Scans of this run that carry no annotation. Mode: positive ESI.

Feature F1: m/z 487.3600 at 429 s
MZ,Int.
487.3621,999
133.0978,149
485.2469,133
185.1250,67
484.4860,63
352.1648,60
130.0766,60
266.1278,59
419.1998,59
165.0853,58
142.9442,57
312.1866,57
105.0693,51
167.1022,48
378.1969,47
341.1758,46
330.8392,45
395.2026,44
403.1373,39

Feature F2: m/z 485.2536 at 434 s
MZ,Int.
485.2509,999
198.1135,217
405.2698,171
203.0519,167
234.1066,138
129.0702,124
142.9381,124
468.3053,109
469.1691,107
233.8737,98
335.2086,98
358.2362,91
305.2176,90
483.3042,88
449.8006,79
154.0581,50

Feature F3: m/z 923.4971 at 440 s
MZ,Int.
923.4990,999
903.5149,9
304.2666,9
229.1391,9
426.2614,7
538.7763,7
644.0046,7
173.0866,7
314.2769,7
910.2548,7
812.5121,7
129.0566,7
567.3014,7
453.2065,7
659.7484,7
851.8387,7
349.0076,6
340.1259,6
594.9938,6
750.9245,6
574.2976,6
908.7619,5
902.5261,5
421.3228,5
490.1973,5
871.5621,5
645.0252,5
907.0286,5

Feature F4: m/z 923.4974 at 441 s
MZ,Int.
923.4948,999
644.0076,19
852.7031,13
454.2710,11
769.9988,10
190.9374,10
173.0771,9
162.1181,7
445.2354,7
401.2185,7
913.1331,7
572.9905,7
170.0441,7
256.1751,7
507.1517,7
718.5790,7
391.3152,7
462.2937,6
920.4266,6
574.2910,6
804.3271,6
848.4608,6
412.2479,6
237.9537,6
582.9357,6
301.1759,5
712.4330,5
910.0920,5

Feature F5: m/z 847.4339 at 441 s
MZ,Int.
847.4318,999
770.4538,27
467.3102,23
370.7002,22
256.9488,19
441.2139,18
115.0749,17
807.3192,16
644.1071,15
175.1315,14
256.1341,14
663.2273,14
254.1120,13
271.1548,13
786.3125,13
425.1288,12
263.0477,12
299.2529,12
329.3524,12
475.3416,11
595.3277,10
452.1627,9
580.3632,8
827.3790,8
772.4597,8
515.2896,7
458.9291,6
845.3039,6

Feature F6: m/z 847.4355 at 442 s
MZ,Int.
847.4334,999
221.1392,61
803.4587,48
353.1465,46
735.9507,45
337.3116,43
537.1913,37
580.8427,37
226.0409,37
414.9771,36
129.0486,35
412.2625,35
491.7166,34
171.1195,34
493.2918,34
274.9488,33
721.5798,33
451.2173,32
796.9797,31
253.0543,30
256.9663,30
644.0073,30
413.2699,29
551.4673,28
637.0533,28
762.3928,28
688.4276,26
550.3611,25

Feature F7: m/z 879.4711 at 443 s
MZ,Int.
879.4708,999
630.3814,80
471.4052,78
805.6964,68
176.9942,66
225.1360,66
644.0341,66
779.5256,66
860.1472,60
443.1498,55
451.2675,55
163.0977,53
552.4965,51
830.5514,51
184.0730,50
647.2977,50
550.4944,49
759.4225,49
832.9995,49
284.9067,48
329.1565,47
685.2947,47
657.3116,46
347.1868,45
876.4641,42
323.1712,42
545.0162,41
877.4365,40

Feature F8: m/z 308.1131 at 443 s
MZ,Int.
167.9923,999
308.1131,438
109.0052,167
110.1095,140
169.9858,128
206.0063,113
108.0789,111
135.0077,111
176.1330,111
162.1364,104
173.1303,103
197.8754,96
199.1024,75
179.9936,66
228.2242,51

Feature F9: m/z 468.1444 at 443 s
MZ,Int.
105.0677,999
468.1443,808
364.0816,679
368.3476,421
365.0865,315
287.1433,218
311.2953,146
253.1944,132
260.0138,97
312.2976,97
312.0492,82
224.1157,80
109.0914,79
361.2070,78
209.0970,76
369.3708,68
106.0936,65
277.0481,65
123.1627,62
217.1054,58
115.0743,55
210.0956,51
177.0392,50
149.1073,48
158.1041,48
169.9912,48
222.0962,47
232.0225,47

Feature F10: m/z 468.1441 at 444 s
MZ,Int.
105.0666,999
364.0815,838
468.1430,756
368.3491,346
287.1374,187
369.3484,187
311.2946,157
181.0994,134
312.3067,130
106.0690,112
312.0506,109
368.3006,107
103.0557,103
107.0872,100
370.3661,93
288.1432,84
223.1111,83
286.0360,80
177.0299,78
177.1656,78
262.0131,78
280.8244,75
261.0182,72
260.0136,71
365.0808,66
290.9704,65
302.0235,65
466.3099,63

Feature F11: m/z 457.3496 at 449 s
MZ,Int.
457.3490,999
207.1255,67
189.1575,46
186.1637,38
210.0242,36
307.9105,36
260.2405,35
240.1635,34
452.8884,34
231.1685,32
199.1621,29
325.3129,27
404.4319,25
183.0852,14

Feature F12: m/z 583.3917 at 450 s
MZ,Int.
583.3890,999
558.0240,151
371.2393,72
175.1409,69
447.2972,62
495.9794,59
295.0348,56
213.0166,54
133.0811,54
221.0818,54
222.1395,54
580.0471,49
132.0603,49
283.1957,49
445.1894,46
255.1208,45
580.7038,45
393.9698,43
580.5895,43
117.0870,42
411.2570,41
469.1931,41
581.3378,39
156.0950,39
389.2502,39
117.0651,38
453.7938,38
254.1516,37

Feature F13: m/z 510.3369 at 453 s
MZ,Int.
239.1447,999
161.0943,668
295.2119,472
191.1390,269
135.0767,238
239.1174,208
296.2124,195
217.1496,183
240.1455,175
507.2873,164
164.0682,156
211.0466,153
247.2066,153
193.0523,152
153.0873,147
359.1778,147
182.0758,138
222.1133,138
315.3447,135
240.1048,131
494.2975,128
327.2128,122
168.0565,120
265.1536,120
382.2891,117
136.0761,116
154.9344,116
263.1335,113

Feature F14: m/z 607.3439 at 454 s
MZ,Int.
607.3430,999
435.1955,89
604.3807,50
379.1658,48
95.0791,43
604.4647,33
194.0866,31
173.0963,30
439.2451,30
129.0509,29
176.1160,29
253.1057,29
123.0613,28
228.1567,28
605.3030,28
508.2874,26
311.2552,25
399.1895,24
286.1113,23
319.1100,22
299.1706,20
603.4274,20
529.3209,19
342.0872,19
415.2652,18
414.2106,18
437.2230,16
524.8672,15

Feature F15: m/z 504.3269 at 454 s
MZ,Int.
504.3295,999
197.0774,339
392.2008,276
216.1105,218
444.3076,178
218.1163,166
217.0889,161
332.1829,159
390.1876,157
328.2199,142
213.0713,139
345.1136,134
444.3497,132
128.9486,127
236.1211,127
245.2229,127
333.1718,127
390.3118,127
115.0767,125
392.1731,122
376.8362,119
193.0553,115
447.2633,115
379.2072,113
445.3217,113
208.1331,112
443.8006,107
302.2071,103

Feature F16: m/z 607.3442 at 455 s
MZ,Int.
607.3470,999
379.1730,113
603.8966,52
201.0943,41
435.1903,34
414.2672,33
169.0943,29
359.1657,29
107.0930,29
240.1471,28
467.3037,27
314.1967,27
234.1899,26
117.0864,25
605.4822,25
435.9893,23
240.9913,23
173.1265,23
327.1804,22
175.1090,22
498.0258,20
549.3567,20
551.3273,20
601.2888,20
380.1760,19
397.1645,19
406.1482,19
487.3214,19

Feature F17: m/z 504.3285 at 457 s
MZ,Int.
504.3318,999
444.3059,415
236.1271,359
332.1808,185
392.2057,181
218.1168,121
446.3231,121
305.1743,115
502.3153,113
445.3084,110
190.1212,106
247.0975,104
208.1276,99
388.2435,98
180.1388,95
254.1317,89
163.1089,86
216.1026,74
234.1152,64
96.9235,62
389.2605,61
122.9860,59
445.3402,58
333.1820,52
444.4138,52
137.0606,49
255.1425,48
150.0551,46

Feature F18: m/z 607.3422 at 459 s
MZ,Int.
607.3441,999
435.1830,132
260.9570,104
439.1666,98
255.1220,97
364.0979,92
213.0676,89
410.2784,85
145.0999,83
435.3032,82
545.4037,78
193.0816,73
406.2987,70
597.2003,69
415.3117,68
437.2918,66
389.2538,65
111.1124,63
355.2232,63
418.2906,63
466.2165,63
429.2039,59
527.3695,58
491.2713,57
566.2874,57
379.1615,54
325.2015,51
469.1919,51

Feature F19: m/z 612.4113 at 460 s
MZ,Int.
612.4150,999
283.2588,228
284.2714,178
233.1692,124
177.1005,99
146.9112,97
609.3782,91
406.2469,88
342.2171,87
491.3569,87
505.3423,82
389.2535,80
481.2949,80
163.0719,79
557.4274,78
284.1486,76
117.0881,67
223.0953,64
571.1595,63
557.4914,59
544.0327,57
552.1961,56
381.2260,54
572.1877,54
196.0930,53
204.0568,51
558.0614,48
448.2716,45

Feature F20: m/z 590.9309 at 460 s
MZ,Int.
262.1410,999
530.3422,851
108.0678,836
233.1694,826
175.1292,800
117.0888,785
418.2838,586
157.1184,556
418.2204,545
133.0812,515
135.1018,510
478.2335,505
307.8613,494
417.2017,489
389.0421,479
437.2359,474
449.2843,454
588.3421,449
575.3486,438
235.1054,433
251.1809,433
179.1091,428
280.1510,423
358.1497,418
282.1428,413
207.1299,408
449.2375,408
244.1347,387

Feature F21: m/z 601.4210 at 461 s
MZ,Int.
389.2447,999
505.3293,920
313.2051,624
447.2858,608
521.3986,490
251.1823,470
233.1700,450
481.2654,450
273.1724,446
491.2620,434
563.3664,434
313.1595,426
169.0958,415
278.1337,415
409.2629,399
564.3540,391
234.1811,375
582.2899,371
445.2758,367
431.2665,340
301.1498,336
508.0505,332
599.3392,316
349.2639,304
157.1216,300
334.1312,300
112.1142,284
504.3169,284

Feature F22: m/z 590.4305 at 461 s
MZ,Int.
588.4244,999
530.3500,871
587.4083,822
175.1272,453
233.1761,421
588.3422,349
232.1714,294
533.4467,278
244.1269,270
174.1023,265
216.1340,265
295.1912,260
446.3127,245
117.0897,239
177.1259,237
322.1656,224
213.0742,221
251.1857,216
262.1627,208
234.1528,203
465.3351,203
135.1141,198
290.1363,195
497.9482,190
256.1717,187
260.1285,187
280.1489,187
255.8792,185

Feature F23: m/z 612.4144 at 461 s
MZ,Int.
612.4136,999
283.2703,83
396.2075,59
506.1512,56
376.3325,53
562.3651,49
234.1754,49
223.1394,47
323.1667,46
285.2445,45
407.2406,45
232.1618,44
488.3174,40
229.2055,39
313.1956,38
395.2586,38
180.0735,38
349.2159,38
297.9778,36
324.3296,36
610.3580,36
505.3274,35
448.2657,32
387.8109,31
608.9674,31
453.9427,31
197.1162,29
331.2137,28

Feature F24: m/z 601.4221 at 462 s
MZ,Int.
447.2856,999
175.1298,987
505.3363,960
117.0884,725
506.3242,635
309.1718,576
313.2022,490
487.3087,478
187.1305,470
403.2245,435
135.0008,431
326.2128,419
273.2046,408
564.3676,400
521.3861,384
273.1551,376
331.2133,372
234.1138,368
524.9767,368
174.0557,333
561.3393,333
397.2157,325
135.0929,317
410.2401,317
371.2388,310
429.2705,310
290.1256,302
367.2683,302

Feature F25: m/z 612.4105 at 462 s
MZ,Int.
612.4128,999
312.2985,131
389.2525,124
117.0901,88
610.3641,80
447.2867,65
545.3677,57
277.1721,56
277.2263,55
557.3491,54
505.3353,50
507.3413,50
133.0863,47
281.1380,47
309.1402,47
311.1151,47
206.1020,46
257.1144,46
571.0917,46
291.2115,45
595.3213,45
506.3380,44
586.4166,44
359.1685,43
521.1409,42
177.1059,41
570.4764,40
610.4679,40

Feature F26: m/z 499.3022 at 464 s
MZ,Int.
499.3045,999
335.2191,159
153.0441,21
210.1187,21
149.0580,21
200.1657,18
181.1279,17
258.2331,16
336.2223,16
247.2130,15
211.1489,15
107.0440,15
300.2010,15
313.2107,14
339.7737,14
369.7889,13
385.3150,13
497.3080,13
316.0734,13
496.5048,13
497.4953,13
390.1823,13
236.1280,12
224.0993,12
344.3084,12
387.2237,11
271.0410,11
285.2594,11

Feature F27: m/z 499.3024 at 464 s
MZ,Int.
499.3031,999
335.2141,187
107.0728,45
169.9894,45
186.9659,37
199.1287,35
169.0430,32
348.2134,30
493.7383,30
433.1310,28
449.3233,27
193.1150,27
412.3207,26
166.0790,24
325.0597,23
388.2435,23
442.2931,23
172.1189,20
450.1863,20
226.0317,19
317.1781,19
495.5858,19
368.8101,18
295.1222,17
376.2378,17
284.1357,15
336.2266,14
387.2210,14

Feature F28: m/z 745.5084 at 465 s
MZ,Int.
745.5094,999
603.5400,52
149.1105,51
290.8023,39
301.2053,39
359.1761,38
568.3560,38
225.0556,37
131.0329,37
221.1372,36
309.2711,36
429.1085,34
124.1142,34
148.1181,34
129.0619,33
369.1866,32
321.1675,31
310.1797,31
629.2920,31
310.2805,30
604.4930,30
731.9564,28
442.3252,26
466.2888,25
659.2719,25
391.2574,24
511.6856,23
648.8373,23

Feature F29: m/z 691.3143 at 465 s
MZ,Int.
691.3107,999
629.4087,133
635.2399,124
652.3416,112
630.4134,88
99.0767,84
540.1368,84
117.0872,82
239.1660,78
384.2219,74
377.3176,73
396.3262,73
237.1443,70
165.1373,69
215.0990,69
572.3445,69
657.3840,69
134.0935,65
159.0778,65
349.9688,65
331.1603,64
645.4794,63
332.2929,61
282.2828,60
510.9043,60
348.7610,60
215.1567,59
304.1046,59

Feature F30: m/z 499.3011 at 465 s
MZ,Int.
499.2999,999
151.1165,108
103.0532,99
241.1888,98
497.3350,98
299.1897,97
108.0497,88
178.1002,74
442.3136,67
238.1315,66
237.1041,64
203.1437,62
223.0848,62
228.1329,58
335.2202,58
330.1674,52
266.9549,45
335.1835,45
208.1253,36
295.0876,33
227.1197,32
164.8200,25

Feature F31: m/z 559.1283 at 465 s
MZ,Int.
239.1375,999
559.1302,670
289.0013,452
197.1445,417
221.1687,410
317.1783,387
226.0503,333
224.0614,325
359.0599,318
281.1519,291
240.1423,287
283.0520,287
285.0140,272
358.0891,272
162.0985,260
195.1400,260
126.0376,257
286.0057,257
193.0835,245
254.1730,230
299.0566,218
190.0947,207
446.2232,207
441.1165,203
433.1285,195
514.3997,188
301.0577,184
356.0712,165

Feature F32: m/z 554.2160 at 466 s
MZ,Int.
239.1419,999
223.0640,510
225.0405,391
240.1507,373
554.2094,242
355.0689,230
162.0955,207
308.1710,183
276.1530,171
320.9792,164
311.2983,142
245.1979,140
175.0474,138
241.1462,138
132.9777,133
161.0954,128
244.1378,128
301.0853,126
418.1888,126
427.2885,124
163.0634,123
287.0086,121
207.0285,119
313.2982,119
325.2148,118
378.2406,118
552.4667,118
226.0380,116

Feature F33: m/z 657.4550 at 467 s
MZ,Int.
657.4535,999
310.2878,38
309.2794,29
331.2202,28
441.3935,25
227.0885,24
131.1070,23
212.0662,19
209.0777,18
265.2721,18
280.1581,17
649.4073,17
460.2617,17
603.1653,17
122.9982,16
407.2249,16
216.8843,16
400.3401,15
655.3846,15
376.1995,15
410.2289,15
227.0637,15
491.3318,15
475.0968,14
256.8152,14
610.1977,14
442.3705,14
639.3148,14

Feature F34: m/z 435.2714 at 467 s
MZ,Int.
435.2689,999
323.1509,228
153.0712,138
379.2049,123
178.9942,120
189.1613,108
323.2797,106
305.1325,85
193.0172,76
433.3650,70
430.8882,57

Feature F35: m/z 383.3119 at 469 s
MZ,Int.
383.3124,999
303.3007,68
111.1147,57
167.1385,50
338.3556,46
135.1156,44
243.1125,43
193.0490,41
149.1266,40
255.0666,40
183.0532,38
158.9682,38
241.0505,37
327.2181,37
153.0239,34
170.1895,34
187.0151,34
304.3014,34
296.3259,32
340.2178,32
199.1612,31
293.1426,26
142.1185,25
196.0734,22
337.1518,14

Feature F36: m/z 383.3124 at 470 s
MZ,Int.
383.3154,999
196.0226,119
143.0824,81
149.1223,71
199.0281,70
205.1646,69
177.0855,68
191.0002,59
122.1016,56
177.0026,49
338.3340,47
229.0350,38
324.3276,37

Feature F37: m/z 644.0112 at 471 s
MZ,Int.
641.4336,999
641.9421,917
642.4412,379
194.0308,104
171.1174,91
349.1872,73
375.3334,70
530.3520,69
184.8857,68
133.0806,64
553.8359,64
109.0996,63
500.7823,62
517.3501,55
240.0937,51
525.3837,51
145.0578,50
116.9858,49
427.2963,48
389.2364,46
586.3579,46
135.1083,43
527.3210,43
583.3461,40
412.9638,39
347.2955,35
403.2541,35
642.3506,35

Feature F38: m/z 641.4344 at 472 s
MZ,Int.
641.4338,999
233.1774,145
505.3239,135
389.2489,82
173.1162,80
373.2432,74
447.2866,74
237.2175,73
167.9281,71
639.3349,68
363.1602,67
314.0152,64
541.2366,64
197.1583,64
561.3492,56
626.8904,56
153.1238,54
159.1164,54
568.2979,54
625.5717,54
233.1512,51
438.2376,49
584.2755,49
445.2753,48
488.2877,47
293.1854,45
175.1423,43
361.1619,43

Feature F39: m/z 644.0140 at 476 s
MZ,Int.
641.4399,999
641.9313,835
642.4370,228
173.0803,158
103.0368,122
434.2870,103
471.3293,102
191.1430,97
163.1941,91
213.0406,90
626.5665,90
217.0800,79
196.1165,78
377.9633,77
293.1248,73
375.3235,73
153.0890,72
283.2544,67
266.1703,66
251.1260,58
377.1534,58
587.3463,56
476.1718,55
588.1179,54
604.4711,53
384.3143,50
495.9056,47
507.2593,41

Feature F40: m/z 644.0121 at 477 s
MZ,Int.
641.4359,999
641.9390,560
391.2986,204
644.0183,204
502.2939,170
171.0128,164
146.0932,130
277.0450,113
421.2052,113
283.1172,108
355.2606,107
227.0721,105
559.8302,97
481.2244,89
533.2170,88
244.1033,86
305.1879,80
298.8179,78
266.1448,76
463.3497,70
244.8411,67
261.1043,67
371.2298,67
430.3038,64
421.2475,61
336.2651,52
588.1300,47
249.1465,45

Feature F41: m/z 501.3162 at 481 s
MZ,Int.
501.3185,999
123.0460,55
152.0804,53
191.0871,43
199.1475,36
356.1072,36
446.1086,35
305.1336,33
405.3518,29
454.1702,27
364.0171,27
182.0984,26
217.1491,26
463.2819,22
498.3842,16
370.2877,13

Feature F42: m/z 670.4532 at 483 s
MZ,Int.
670.4573,999
369.3059,90
505.3376,88
622.0359,75
667.5707,75
115.0681,65
623.0596,55
333.1564,53
511.1554,50
624.0457,42
668.4551,42
533.2749,41
447.3043,38
352.1342,37
393.3108,37
284.2296,37
313.1657,36
352.2866,36
430.2806,35
622.0776,34
553.0542,33
503.3099,33
563.3804,33
306.3142,32
373.2354,32
574.4976,32
184.0726,32
351.8019,31

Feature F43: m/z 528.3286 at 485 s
MZ,Int.
185.0801,999
209.1293,390
167.0869,205
105.0682,183
100.1146,174
105.0970,147
186.0823,144
140.0771,130
379.2247,130
139.0724,129
210.1345,128
258.0007,114
330.2697,110
271.1454,108
223.1364,107
334.0675,107
474.4765,103
215.0437,99
104.9952,95
224.1978,95
167.9959,93
251.1410,93
330.1860,93
167.0667,92
355.2188,90
526.3509,88
363.0720,85
507.4174,82

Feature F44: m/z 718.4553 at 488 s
MZ,Int.
658.4222,999
575.5049,927
334.1651,796
461.2118,757
463.2282,741
659.4477,675
237.1053,615
282.2826,576
305.1483,576
567.8450,576
379.1998,543
623.8953,538
239.2375,533
698.3851,527
123.8291,483
246.0385,466
551.3553,461
578.5139,461
596.4135,439
579.3923,406
283.1129,401
293.1713,401
463.1973,395
486.1402,390
542.3342,390
716.4342,390
274.9761,384
308.3072,379

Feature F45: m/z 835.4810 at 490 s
MZ,Int.
835.4824,999
97.1057,47
139.0563,42
498.7910,40
537.5042,40
355.0628,39
832.5048,39
661.4012,36
699.2982,36
538.5027,35
365.6915,34
691.4172,34
774.4875,33
357.1934,33
300.8127,32
425.1271,31
660.4008,31
674.0341,31
237.2148,29
831.4979,29
241.8982,29
775.4907,29
713.1898,28
370.3141,27
714.4537,27
499.2832,26
833.0847,26
565.3047,26

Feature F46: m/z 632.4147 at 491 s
MZ,Int.
632.4129,999
572.3909,259
293.1666,255
308.1480,187
290.1355,100
211.0921,97
572.3368,85
244.1340,82
520.2963,78
280.1541,77
446.2044,75
616.4860,73
375.0896,71
630.4080,67
251.1223,65
457.3037,64
518.2766,63
401.1968,58
599.3613,56
267.1403,55
519.2678,55
266.1300,53
577.3488,53
294.1564,51
295.0619,51
516.3141,51
552.3776,51
214.1203,50

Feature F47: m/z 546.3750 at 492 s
MZ,Int.
546.3759,999
543.4454,236
544.3578,224
434.2542,157
377.1958,135
544.4207,128
435.2614,121
265.1446,120
437.2104,111
137.0586,95
432.2323,84
191.9615,80
183.0721,78
254.1037,76
169.0242,71
489.3405,68
166.0950,66
362.1934,65
438.2188,61
360.1983,60
376.3150,60
214.1649,59
243.0768,57
138.0650,56
201.0806,56
436.2542,56
108.0783,55
317.1824,54

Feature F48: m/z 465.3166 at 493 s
MZ,Int.
465.3207,999
463.3111,400
353.1957,308
351.1820,184
226.2192,121
113.0588,108
224.0730,102
418.2042,102
407.2406,85
207.0447,76
238.1325,74
223.0570,70
356.1910,63
141.0508,62
355.2169,61
427.2913,59
135.1180,57
272.2150,51
406.3092,46
460.2822,45
463.1803,42
157.0370,33

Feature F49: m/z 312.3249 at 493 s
MZ,Int.
312.3220,999
268.1534,106
201.0009,103
213.1993,103
111.1187,83
147.0755,82
310.3113,67
295.1813,63
310.2135,34
197.0759,33

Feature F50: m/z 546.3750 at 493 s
MZ,Int.
546.3734,999
434.2532,604
165.0531,278
183.0647,248
435.2519,220
544.3633,176
543.4336,161
167.0662,122
268.9777,120
258.1069,104
409.3074,99
432.2367,94
490.3098,94
147.0399,92
325.0880,92
404.0233,86
172.9794,84
105.8656,83
376.1727,77
205.1962,75
432.3019,74
371.2527,73
189.0849,72
195.1017,70
378.1906,68
234.1800,67
243.0869,64
433.2363,62

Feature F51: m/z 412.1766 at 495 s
MZ,Int.
189.1254,999
356.1127,331
300.0486,124
190.1284,123
161.0933,107
175.1170,106
412.1768,89
151.1535,85
330.2022,70
409.3108,67
409.3698,67
357.0742,66
257.2688,58
258.1964,57
358.1183,54
135.0807,54
266.2466,54
119.0747,52
250.1779,52
299.1562,52
193.1082,50
252.1372,48
245.1852,47
176.1437,46
133.1024,45
265.1072,45
308.1458,45
319.2420,45

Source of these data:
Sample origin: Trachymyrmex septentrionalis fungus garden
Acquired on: maXis
Sample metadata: method: C18 UHPLC, maXis Q-TOF ESI; material: fungus garden; extract: DCM:MeOH 2:1
Project: 20180213 NSF FGA metadata MassIVE
MassIVE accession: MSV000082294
